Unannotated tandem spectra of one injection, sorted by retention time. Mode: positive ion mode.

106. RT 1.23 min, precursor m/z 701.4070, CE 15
701.407:100.0
660.292:5.1
659.293:3.4
659.280:3.1
660.277:1.6
661.289:0.7

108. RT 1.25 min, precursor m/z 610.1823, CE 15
266.999:100.0
355.069:89.1
281.050:65.5
221.083:58.5
356.070:36.7
497.273:32.4
400.983:31.0
147.066:25.9
267.998:22.6
282.051:21.1

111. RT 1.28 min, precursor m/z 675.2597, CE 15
675.260:100.0
637.304:3.0
581.247:1.8
525.182:1.5
343.075:1.1
510.202:0.8
526.570:0.5
337.027:0.5

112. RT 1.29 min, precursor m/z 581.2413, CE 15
581.242:100.0
525.178:89.2
337.021:38.2
469.114:25.3
393.084:20.8
526.185:16.4
147.117:13.9
337.029:13.4
239.047:10.7
470.116:9.3

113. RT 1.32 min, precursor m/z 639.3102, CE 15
582.247:100.0
582.234:55.4
526.179:50.3
583.251:45.5
283.264:42.9
337.027:35.8
338.028:24.2
393.086:23.6
526.192:23.0
337.018:19.3

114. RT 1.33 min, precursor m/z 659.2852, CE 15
659.281:100.0
495.264:76.1
439.204:69.9
383.137:38.2
327.079:19.5
272.809:13.0
551.327:12.6
540.714:12.4
343.077:10.8
521.323:10.8

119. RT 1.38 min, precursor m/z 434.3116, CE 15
145.102:100.0
161.102:81.1
282.186:65.5
378.058:65.5
343.220:56.9
209.152:53.5
134.095:51.7
349.194:51.7
143.084:50.0
181.104:48.3

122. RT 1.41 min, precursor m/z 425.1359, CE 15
425.134:100.0
309.273:22.2
341.021:22.1
343.164:20.1
398.275:19.3
193.177:18.5
341.013:15.8
119.087:14.4
336.266:13.6
298.796:12.8

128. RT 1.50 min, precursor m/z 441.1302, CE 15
281.099:100.0
399.810:100.0
332.672:92.9
251.279:85.9
412.819:78.9
178.150:77.2
223.154:77.2
250.063:77.2
311.709:77.2
408.314:75.4

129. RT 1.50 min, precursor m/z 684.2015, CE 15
341.018:100.0
355.069:40.0
221.084:34.9
429.089:34.7
207.032:33.0
266.999:26.5
147.066:25.4
281.051:17.2
342.020:15.5
343.015:13.3

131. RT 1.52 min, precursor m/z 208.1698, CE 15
208.170:100.0
192.138:93.9
193.146:42.3
178.122:29.4
176.108:19.3
162.091:14.9
177.113:12.7
151.101:9.9
194.153:8.2
149.085:6.2

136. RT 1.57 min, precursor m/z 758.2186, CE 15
281.051:100.0
341.017:39.7
221.085:28.2
355.070:24.0
207.032:23.7
147.065:23.5
282.048:22.2
282.055:20.4
326.965:19.3
758.225:15.5

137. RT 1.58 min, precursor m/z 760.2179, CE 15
281.051:100.0
282.051:69.7
283.048:43.5
147.066:26.8
207.032:24.8
342.016:24.3
341.020:24.2
221.085:23.2
341.013:22.2
343.017:21.2

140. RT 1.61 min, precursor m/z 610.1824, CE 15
355.070:100.0
266.999:62.7
281.051:57.3
221.084:54.2
356.070:28.4
400.986:24.4
147.067:23.6
357.067:19.7
268.001:15.1
282.052:13.2

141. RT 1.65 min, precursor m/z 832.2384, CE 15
355.068:100.0
281.048:54.5
221.085:52.6
266.998:40.5
356.068:40.2
341.017:30.7
281.057:30.2
357.069:22.3
282.050:18.4
147.066:17.4

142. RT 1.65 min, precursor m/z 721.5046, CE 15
721.510:100.0
721.496:91.8
499.024:78.3
384.171:67.3
400.140:61.1
711.901:59.5
247.244:56.4
485.215:54.8
669.188:53.3
510.458:51.7

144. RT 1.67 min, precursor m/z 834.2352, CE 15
356.071:100.0
355.069:75.1
281.046:59.0
281.054:50.6
357.068:47.2
266.998:43.1
184.074:42.7
221.083:42.7
222.085:32.0
415.036:28.8

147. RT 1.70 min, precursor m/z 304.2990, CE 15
304.298:100.0
212.237:98.0
256.264:35.3
213.240:31.5
256.258:15.4
250.971:13.0
124.078:12.3
184.918:7.4
206.117:7.2
136.111:7.0

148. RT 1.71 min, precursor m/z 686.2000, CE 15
343.015:100.0
342.017:77.4
221.084:61.6
207.033:57.7
430.086:43.9
341.018:43.3
147.067:42.2
431.088:37.5
355.066:34.1
267.000:33.0

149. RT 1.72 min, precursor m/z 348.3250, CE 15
348.323:100.0
250.106:25.0
250.844:23.7
115.056:21.5
306.076:18.0
135.080:16.3
119.085:14.9
135.016:14.5
168.085:14.5
249.138:14.5

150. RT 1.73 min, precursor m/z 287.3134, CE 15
268.297:100.0
226.217:93.8
122.061:63.8
149.063:48.8
145.086:47.5
175.091:43.8
174.126:38.7
256.067:38.7
161.058:36.3
187.115:36.3

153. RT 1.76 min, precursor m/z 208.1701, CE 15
208.169:100.0
192.138:70.7
193.146:43.8
178.123:40.2
176.106:28.3
162.092:15.0
163.099:9.5
177.116:9.3
177.110:7.7
193.173:7.3

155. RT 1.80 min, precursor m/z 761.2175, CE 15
184.074:100.0
281.050:34.2
282.053:22.3
343.015:12.8
221.084:12.6
342.021:11.3
283.051:10.8
431.087:10.3
283.044:9.8
341.019:9.7

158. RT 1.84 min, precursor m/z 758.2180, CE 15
184.073:100.0
281.050:81.7
341.018:39.0
282.051:26.3
221.085:22.0
207.032:18.0
147.065:16.6
355.069:15.4
429.088:13.9
415.037:10.7

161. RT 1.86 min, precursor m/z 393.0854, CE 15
337.023:100.0
335.302:31.0
338.027:27.4
393.085:25.9
175.015:23.2
227.043:18.6
141.071:17.0
290.244:15.1
268.265:12.5
151.015:12.4

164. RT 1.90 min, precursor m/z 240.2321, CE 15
240.233:100.0
109.101:3.3
208.036:3.0
126.092:2.9
219.118:2.5
183.174:1.9
142.074:1.9
117.149:1.8
196.189:1.8
152.146:1.7

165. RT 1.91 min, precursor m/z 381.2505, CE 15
381.249:100.0
240.231:84.4
241.237:13.2
142.026:8.0
310.308:6.9
320.201:6.8
261.286:6.0
183.117:5.3
212.109:4.6
215.022:4.5

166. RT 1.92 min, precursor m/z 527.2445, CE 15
527.245:100.0
124.518:1.1
240.233:0.8

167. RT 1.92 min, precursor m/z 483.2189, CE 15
483.219:100.0
415.256:0.9
470.430:0.7
323.152:0.7
259.198:0.7
198.141:0.5

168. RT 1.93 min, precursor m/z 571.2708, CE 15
571.273:100.0
571.263:94.9
441.523:5.8
530.229:5.8
460.411:3.8
102.067:3.6
404.270:3.4
419.379:3.3
225.170:3.2
457.705:3.0

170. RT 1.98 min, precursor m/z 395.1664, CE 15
395.169:100.0
151.960:4.1
296.299:3.7
380.180:3.0
328.793:2.9
354.963:2.6
157.041:2.5
118.942:2.3
154.131:2.3
282.346:2.3

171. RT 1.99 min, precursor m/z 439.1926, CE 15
439.193:100.0
192.171:15.4
186.068:2.5
134.126:2.2
414.212:2.1
331.065:1.8
423.441:1.8
385.251:1.5
285.170:1.5
383.143:1.5

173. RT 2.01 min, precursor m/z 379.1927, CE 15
379.191:100.0
319.259:3.3
123.092:2.6
211.230:2.4
248.889:2.1
294.223:2.1
324.985:2.0
335.169:1.9
185.061:1.8
170.093:1.7

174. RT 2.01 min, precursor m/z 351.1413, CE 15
351.141:100.0
250.092:26.8
216.129:26.2
295.048:25.0
251.176:21.3
235.152:20.1
160.082:19.5
131.086:18.2
233.134:17.7
149.059:17.1

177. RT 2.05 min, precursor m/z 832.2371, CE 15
355.070:100.0
281.050:55.0
221.085:40.5
356.069:33.6
267.000:27.5
341.015:25.6
147.066:16.2
207.034:15.5
222.086:13.0
415.035:12.0

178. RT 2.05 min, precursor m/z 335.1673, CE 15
335.166:100.0
120.092:6.8
132.067:5.9
242.274:5.4
321.189:4.0
201.043:3.9
217.915:3.7
280.174:3.3
320.208:3.2
179.960:3.2

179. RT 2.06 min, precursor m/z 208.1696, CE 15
208.170:100.0
192.138:70.5
178.123:53.3
193.145:51.3
176.108:22.2
162.092:12.2
177.116:11.0
192.145:10.6
177.110:8.4
151.099:7.8

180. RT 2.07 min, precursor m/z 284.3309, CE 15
284.331:100.0
240.227:6.7
240.234:3.9
123.056:2.9
232.061:2.8
129.035:2.5
265.220:2.5
182.009:2.4
190.145:2.3
266.097:2.3

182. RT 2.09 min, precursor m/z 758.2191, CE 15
281.050:100.0
341.017:35.6
147.067:28.1
221.082:24.7
355.068:22.6
282.052:21.5
207.032:17.6
326.967:17.5
429.088:16.9
503.109:11.1

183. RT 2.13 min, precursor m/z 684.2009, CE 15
341.017:100.0
429.085:45.6
266.997:39.0
281.051:33.0
207.033:32.3
221.085:31.4
342.019:31.2
147.065:27.7
355.071:25.9
430.089:20.0

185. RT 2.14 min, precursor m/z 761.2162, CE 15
281.054:100.0
281.048:78.9
282.052:65.8
283.049:53.4
221.083:36.5
341.021:34.0
342.015:32.8
343.016:32.3
148.066:28.0
504.111:25.9

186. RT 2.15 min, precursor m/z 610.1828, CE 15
266.998:100.0
355.070:88.4
221.084:58.4
281.047:29.7
267.999:24.4
281.055:20.6
356.068:20.2
357.071:16.2
147.065:12.0
282.048:10.2

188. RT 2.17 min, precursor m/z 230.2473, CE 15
230.244:100.0
126.126:75.5
171.816:71.2
201.046:68.2
121.016:65.1
202.053:53.0
228.192:43.9
223.134:42.4
215.882:31.8
154.043:30.3

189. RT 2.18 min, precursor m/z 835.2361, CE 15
221.083:100.0
358.067:67.3
283.049:62.6
281.051:61.6
355.069:50.8
267.998:50.2
222.087:49.9
282.047:49.9
267.000:48.6
357.071:47.5

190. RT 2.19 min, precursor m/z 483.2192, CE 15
483.220:100.0
394.439:44.9
395.441:7.4
200.069:7.0
160.899:6.7
210.048:6.2
195.863:5.4
168.051:4.7
369.298:4.7
289.102:4.5

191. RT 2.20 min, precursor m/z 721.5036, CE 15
340.932:100.0
721.506:53.8
661.437:39.2
678.314:36.0
370.160:35.2
612.303:29.6
620.746:29.6
366.705:24.8
525.435:24.0
291.232:21.6

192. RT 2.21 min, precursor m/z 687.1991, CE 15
342.021:100.0
341.018:91.3
207.032:87.2
343.017:78.7
431.088:67.3
432.087:53.5
344.016:49.5
147.068:36.4
402.980:31.9
528.172:30.8

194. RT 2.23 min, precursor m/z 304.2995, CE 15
304.298:100.0
212.239:65.3
212.234:65.0
213.243:24.5
100.969:10.4
294.831:6.4
230.152:6.2
128.917:5.9
114.892:5.1
149.019:4.8

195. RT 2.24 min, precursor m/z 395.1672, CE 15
395.167:100.0
303.944:12.9
248.199:8.3
259.089:8.3
266.216:8.0
149.131:7.8
134.095:6.8
244.233:6.3
292.122:6.3
295.161:6.3

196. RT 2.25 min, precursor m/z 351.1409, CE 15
159.117:100.0
266.995:89.8
180.081:74.6
222.931:66.1
175.029:64.4
219.122:52.5
155.083:49.1
145.099:42.4
159.102:42.4
252.943:42.4

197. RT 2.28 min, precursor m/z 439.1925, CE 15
439.194:100.0
241.156:11.6
341.242:10.8
128.070:10.2
245.137:8.1
324.254:8.1
358.253:8.1
261.165:6.7
347.767:6.5
400.979:6.3

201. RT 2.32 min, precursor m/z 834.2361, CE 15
355.071:100.0
357.065:96.9
221.084:91.2
207.034:66.2
355.064:60.2
281.053:59.6
282.050:52.4
147.066:48.9
356.075:47.4
283.045:44.6

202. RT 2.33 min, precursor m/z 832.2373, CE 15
355.068:100.0
281.052:93.8
221.085:75.6
267.000:38.7
341.016:37.1
356.069:30.8
147.066:24.3
357.067:23.3
282.053:19.4
222.085:15.5

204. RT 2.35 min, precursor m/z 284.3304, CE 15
284.331:100.0
185.104:3.9
250.969:3.3
179.120:3.1
193.091:3.1
192.982:2.6
172.074:2.6
269.147:2.2
190.148:2.0
266.994:1.9

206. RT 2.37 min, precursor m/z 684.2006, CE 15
341.017:100.0
221.084:43.1
429.086:42.5
207.033:37.4
355.069:29.9
281.052:28.7
147.066:24.8
266.998:22.2
342.017:22.1
400.983:11.1

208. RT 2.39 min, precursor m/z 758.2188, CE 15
281.051:100.0
341.017:34.6
221.083:25.5
282.052:25.2
147.066:22.1
342.020:17.0
355.069:16.8
207.031:15.6
429.085:14.5
326.969:13.6

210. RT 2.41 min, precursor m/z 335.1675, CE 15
335.167:100.0
256.966:6.5
311.341:5.1
131.087:5.0
162.994:4.9
154.082:4.0
108.045:3.9
136.077:3.9
113.109:3.3
237.138:3.1

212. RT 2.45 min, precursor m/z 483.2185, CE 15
483.220:100.0
394.449:10.3
394.436:6.1
174.156:5.7
212.238:5.5
230.247:4.5
240.264:4.4
293.137:4.3
369.045:4.2
158.856:4.0

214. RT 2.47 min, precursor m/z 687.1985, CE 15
343.014:100.0
221.085:63.3
341.016:49.7
267.000:35.6
431.085:34.0
344.017:33.3
432.086:29.3
356.073:26.9
207.032:24.6
342.018:24.5

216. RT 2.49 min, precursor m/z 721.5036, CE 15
719.588:100.0
139.920:94.5
112.895:69.0
312.813:68.4
339.034:68.4
532.845:68.4
177.154:56.2
311.291:56.2
228.163:54.4
359.272:54.4

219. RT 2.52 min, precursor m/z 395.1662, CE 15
395.169:100.0
214.173:18.8
250.146:13.5
324.990:9.2
296.299:9.0
160.895:8.8
275.059:6.8
288.749:5.9
227.204:5.5
283.058:5.3

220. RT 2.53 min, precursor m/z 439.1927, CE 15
439.192:100.0
354.745:2.4
337.189:2.4
385.951:2.3
173.119:2.2
381.259:2.2
401.986:2.2
287.147:2.1
114.892:1.9
327.065:1.9

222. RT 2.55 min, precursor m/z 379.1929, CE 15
379.193:100.0
170.092:2.1
131.089:1.8
268.162:1.2
288.013:1.2
323.246:1.2
113.077:1.2
164.084:1.2
223.942:1.2
375.841:1.1

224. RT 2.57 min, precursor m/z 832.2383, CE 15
355.069:100.0
281.050:58.3
221.085:43.8
356.068:26.5
207.032:22.5
266.997:19.4
147.066:18.3
341.022:15.5
326.965:13.6
341.012:13.4

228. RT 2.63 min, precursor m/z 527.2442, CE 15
527.245:100.0
501.302:1.0
368.917:0.9
112.895:0.9
521.029:0.8
494.944:0.8
227.195:0.8
152.141:0.8
509.481:0.8
507.007:0.7

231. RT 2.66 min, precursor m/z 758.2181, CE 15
281.051:100.0
341.017:47.9
282.052:27.1
207.032:26.2
221.083:24.7
147.066:19.4
266.999:17.7
355.068:16.7
342.017:15.8
343.017:13.9

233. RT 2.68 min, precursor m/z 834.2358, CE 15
355.070:100.0
356.070:70.7
281.053:58.8
281.048:50.3
357.068:34.6
221.085:32.2
283.049:30.9
266.997:27.1
282.051:24.8
147.066:24.7

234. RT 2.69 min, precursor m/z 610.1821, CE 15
355.069:100.0
266.999:68.0
221.084:63.3
281.053:48.3
356.071:28.5
147.067:28.2
400.979:23.8
282.052:22.1
357.064:13.5
326.965:12.6

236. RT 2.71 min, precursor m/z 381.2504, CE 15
240.230:100.0
381.246:50.6
241.239:48.8
210.105:45.7
212.106:41.4
240.238:34.0
250.159:33.9
158.061:32.7
288.764:28.4
228.144:26.6

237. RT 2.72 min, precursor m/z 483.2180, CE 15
483.219:100.0
394.444:17.1
394.435:6.0
212.238:4.2
240.267:3.3
395.441:2.7
477.564:2.3
114.894:2.0
407.933:2.0
296.294:1.9

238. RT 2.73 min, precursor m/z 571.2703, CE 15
571.272:100.0
478.539:2.2
487.109:1.5
178.874:1.2
268.301:1.2
107.050:1.1
371.359:1.0
548.370:0.9
527.095:0.9
121.102:0.8

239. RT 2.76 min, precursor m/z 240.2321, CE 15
240.233:100.0
161.061:21.6
192.003:17.0
207.147:16.3
221.155:16.3
168.079:15.0
116.040:14.4
214.131:11.1
124.025:10.5
168.094:10.5

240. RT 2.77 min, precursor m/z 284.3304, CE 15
284.328:100.0
240.232:13.5
268.975:8.7
204.054:8.3
105.068:7.7
200.117:6.5
261.234:5.6
252.969:5.4
240.223:5.3
127.089:5.2

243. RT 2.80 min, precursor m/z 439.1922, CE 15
439.193:100.0
307.333:11.5
400.981:9.2
240.217:6.2
381.125:5.3
112.895:4.7
198.184:4.6
408.215:4.6
264.169:4.1
400.988:3.8

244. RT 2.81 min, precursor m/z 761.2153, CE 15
281.051:100.0
283.049:58.6
282.051:53.1
343.015:52.9
147.066:40.6
761.224:29.6
221.083:29.3
341.019:23.1
505.106:19.2
281.044:19.0

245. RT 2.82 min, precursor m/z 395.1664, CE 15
296.119:100.0
296.295:28.2
166.081:23.8
198.126:23.1
207.211:18.8
277.082:16.2
236.892:14.4
337.944:14.4
352.358:13.7
149.100:13.1

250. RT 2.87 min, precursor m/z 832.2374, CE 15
355.068:100.0
281.052:80.6
221.083:53.0
356.070:29.7
341.018:23.7
266.999:22.6
147.065:17.8
282.053:14.9
207.032:14.5
357.068:13.5

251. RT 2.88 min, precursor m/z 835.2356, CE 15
355.071:100.0
357.067:79.4
356.068:78.4
116.875:69.6
281.049:64.8
341.021:43.9
343.012:43.4
358.069:43.2
281.057:41.8
835.230:37.5

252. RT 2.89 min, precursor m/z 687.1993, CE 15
343.014:100.0
431.086:92.9
113.926:87.7
207.031:75.0
341.014:70.5
342.013:56.7
221.086:47.5
266.998:43.3
223.079:42.0
357.064:35.6

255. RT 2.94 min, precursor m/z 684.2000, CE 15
341.017:100.0
221.085:37.9
355.070:37.1
429.087:35.9
207.032:33.3
266.999:30.2
281.052:27.9
342.017:23.9
147.067:21.2
343.015:17.9

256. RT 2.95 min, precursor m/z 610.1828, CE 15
266.999:100.0
355.069:97.6
221.085:70.8
281.051:68.6
356.067:35.1
400.986:32.6
326.966:26.2
283.049:22.5
147.066:21.8
401.985:19.0

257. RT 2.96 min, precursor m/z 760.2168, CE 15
281.050:100.0
283.048:40.1
341.015:38.0
282.051:37.9
147.065:34.3
221.083:22.2
342.022:18.9
760.219:18.7
207.031:16.2
342.014:16.0

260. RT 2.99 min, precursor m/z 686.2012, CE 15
341.016:100.0
343.015:86.9
342.016:55.6
147.066:46.7
221.084:44.5
266.998:43.2
342.024:41.6
207.032:36.8
430.092:31.2
431.081:30.4

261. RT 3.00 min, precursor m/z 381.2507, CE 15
321.180:100.0
240.233:26.8
381.253:8.1
142.029:4.4
321.253:4.1
321.206:4.0
323.239:3.8
176.875:3.7
288.113:3.3
341.017:3.3

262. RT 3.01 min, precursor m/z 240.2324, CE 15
131.914:100.0
158.978:28.4
240.235:21.1
148.086:20.5
140.964:18.4
182.092:15.8
192.999:14.2
124.028:12.6
209.025:12.6
181.093:12.1

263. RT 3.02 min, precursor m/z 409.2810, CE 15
409.279:100.0
193.033:73.8
221.211:53.6
229.201:41.7
367.320:41.7
327.224:39.3
158.111:34.5
328.236:34.5
381.432:34.5
206.199:33.3

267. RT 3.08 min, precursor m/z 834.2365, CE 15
355.069:100.0
281.053:60.1
221.085:47.7
357.067:47.4
266.997:44.0
356.069:41.4
282.053:38.0
207.032:24.5
283.052:22.2
341.022:21.6

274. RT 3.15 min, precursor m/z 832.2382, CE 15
355.069:100.0
281.051:62.0
356.070:52.1
341.018:38.7
221.088:33.1
221.082:30.6
267.001:25.9
282.054:24.5
415.036:22.7
147.065:22.3

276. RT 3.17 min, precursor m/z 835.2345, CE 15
355.068:100.0
357.065:79.5
281.048:77.7
283.052:54.4
356.071:52.6
221.085:51.3
282.052:49.7
207.032:34.6
358.067:33.9
281.054:33.8

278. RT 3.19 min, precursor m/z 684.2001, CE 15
341.018:100.0
221.085:45.7
429.086:45.2
355.069:38.1
147.067:34.5
266.999:34.4
207.032:33.4
281.054:16.4
343.014:15.5
400.985:14.8

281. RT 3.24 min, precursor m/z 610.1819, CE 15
355.069:100.0
266.999:90.0
221.084:56.2
281.052:35.1
400.985:28.2
356.072:27.1
147.065:19.6
356.063:17.9
326.963:14.5
281.044:12.8

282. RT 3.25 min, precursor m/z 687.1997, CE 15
342.020:100.0
341.014:64.0
343.013:58.0
207.035:52.7
344.015:51.2
221.082:49.0
357.066:48.3
341.022:47.4
325.989:36.2
432.081:35.2

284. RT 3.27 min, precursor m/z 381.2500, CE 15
240.232:100.0
381.251:55.4
323.244:33.2
325.996:32.6
363.867:30.1
195.902:28.8
324.988:26.3
184.893:25.7
240.004:25.7
127.135:21.9

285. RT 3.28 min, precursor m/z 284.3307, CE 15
284.332:100.0
216.270:4.9
247.008:4.8
170.973:4.2
113.107:3.9
162.975:3.8
211.120:3.7
184.876:3.2
254.252:3.2
161.885:3.1

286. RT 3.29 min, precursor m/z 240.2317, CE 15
240.234:100.0
108.084:57.8
109.102:53.1
172.111:53.1
127.093:50.0
183.094:48.4
168.137:42.2
138.126:37.5
137.098:35.4
143.084:31.2

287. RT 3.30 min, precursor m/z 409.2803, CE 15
268.268:100.0
309.832:92.1
409.278:80.4
131.086:70.6
121.102:62.7
200.087:62.7
117.069:60.8
112.075:58.8
346.249:56.9
142.132:54.9

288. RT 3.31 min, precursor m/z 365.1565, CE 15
324.989:100.0
326.968:86.3
240.237:81.8
324.325:60.6
326.959:59.8
289.143:56.1
309.044:54.5
315.109:53.0
159.079:51.5
330.279:45.5

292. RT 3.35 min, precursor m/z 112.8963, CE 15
112.112:100.0

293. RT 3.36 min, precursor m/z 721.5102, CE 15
112.896:100.0
691.694:84.7
694.589:82.6
295.065:72.3
411.229:70.2
277.147:68.1
580.558:64.0
500.499:59.9
341.021:57.8
466.893:53.7

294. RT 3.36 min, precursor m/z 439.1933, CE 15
439.187:100.0
191.115:86.1
273.168:64.2
366.995:61.5
384.953:56.0
137.130:53.3
242.151:53.3
399.284:51.9
268.137:50.5
400.975:48.6

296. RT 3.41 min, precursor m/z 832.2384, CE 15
355.070:100.0
281.051:90.9
221.083:55.4
356.071:43.5
266.999:35.9
341.018:28.7
147.066:26.9
207.034:20.7
282.052:16.5
342.019:14.5

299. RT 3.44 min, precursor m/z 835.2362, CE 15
355.070:100.0
357.068:95.9
222.084:61.1
283.047:58.5
356.064:58.0
282.050:54.1
221.085:50.0
343.015:45.2
281.050:40.0
223.080:26.7

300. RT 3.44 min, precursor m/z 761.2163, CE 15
282.050:100.0
281.051:80.1
221.082:48.6
266.811:47.3
343.019:33.4
284.051:30.7
283.051:29.6
416.036:29.2
418.034:28.9
504.117:25.6

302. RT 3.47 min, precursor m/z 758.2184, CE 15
281.051:100.0
221.084:40.6
147.065:26.8
341.013:24.2
326.965:22.1
207.032:21.9
415.034:19.1
341.021:17.0
429.088:15.5
266.998:14.4

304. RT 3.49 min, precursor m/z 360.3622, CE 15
360.360:100.0
268.298:51.7
269.304:18.2
268.306:12.2
269.298:7.7
342.204:6.9
177.140:5.8
119.089:4.7
179.104:3.7
154.199:3.3

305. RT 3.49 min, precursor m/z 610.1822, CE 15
355.071:100.0
266.999:71.8
281.051:57.4
221.084:51.5
356.071:25.2
147.066:21.2
400.985:20.0
282.050:19.1
357.068:15.6
268.001:14.8

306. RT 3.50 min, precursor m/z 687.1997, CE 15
343.017:100.0
432.089:27.2
341.013:23.8
209.028:22.6
221.086:17.6
356.071:16.8
147.068:16.7
342.019:16.6
341.025:16.6
282.055:12.9

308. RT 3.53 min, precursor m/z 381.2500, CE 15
324.985:100.0
381.255:92.7
240.234:80.2
308.183:76.0
212.106:60.4
372.735:57.3
337.823:50.0
341.020:49.9
341.014:43.9
277.806:41.7

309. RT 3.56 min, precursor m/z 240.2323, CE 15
240.234:100.0
223.143:66.7
178.099:52.6
129.074:42.3
128.070:42.1
166.093:39.7
167.088:37.2
140.972:34.5
159.092:33.3
148.118:26.9

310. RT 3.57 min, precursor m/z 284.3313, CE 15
284.327:100.0
284.335:39.1
240.232:8.1
267.003:7.4
227.112:7.1
165.071:5.7
178.115:4.9
239.824:4.9
156.004:4.7
178.961:4.5

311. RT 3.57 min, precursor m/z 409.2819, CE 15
327.219:100.0
252.830:96.5
324.261:93.2
409.284:92.2
117.071:89.7
266.158:89.7
160.089:82.8
287.258:79.3
375.065:75.9
384.365:75.9

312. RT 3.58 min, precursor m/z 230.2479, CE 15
144.899:100.0
175.119:82.4
148.086:80.9
230.248:69.3
165.074:66.0
201.049:56.3
201.044:54.2
184.059:46.8
119.088:40.4
204.080:40.4

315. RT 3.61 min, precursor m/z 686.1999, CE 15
221.085:100.0
342.017:97.1
430.086:84.3
357.066:80.5
341.022:73.3
341.012:71.0
207.032:68.8
343.018:56.0
343.010:51.2
431.084:49.0

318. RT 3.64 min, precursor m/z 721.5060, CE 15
721.502:100.0
667.419:53.0
247.208:48.9
341.309:47.9
374.661:38.7
114.889:37.5
414.995:35.6
566.938:34.7
493.806:32.6
390.735:29.6

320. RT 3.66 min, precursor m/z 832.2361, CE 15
355.070:100.0
281.051:64.1
221.085:53.8
267.001:32.0
356.071:31.0
341.016:22.5
207.035:18.4
282.051:13.6
357.065:11.6
266.993:11.6

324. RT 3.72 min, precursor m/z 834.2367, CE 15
281.051:100.0
355.069:79.1
356.067:65.7
283.049:55.9
357.069:55.9
221.084:53.5
222.085:42.3
282.054:41.5
207.033:34.4
342.018:29.6

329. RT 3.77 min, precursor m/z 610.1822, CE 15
355.069:100.0
267.000:72.1
281.051:53.4
221.084:51.6
356.070:31.9
147.066:20.4
400.983:14.3
267.997:13.3
357.068:11.4
149.046:11.4

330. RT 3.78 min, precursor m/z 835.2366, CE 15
355.068:100.0
356.073:77.1
282.051:70.1
281.051:63.6
268.000:57.3
283.050:48.7
221.084:46.3
357.062:45.1
357.072:39.3
342.020:35.3

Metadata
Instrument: Waters SYNAPT G2-S
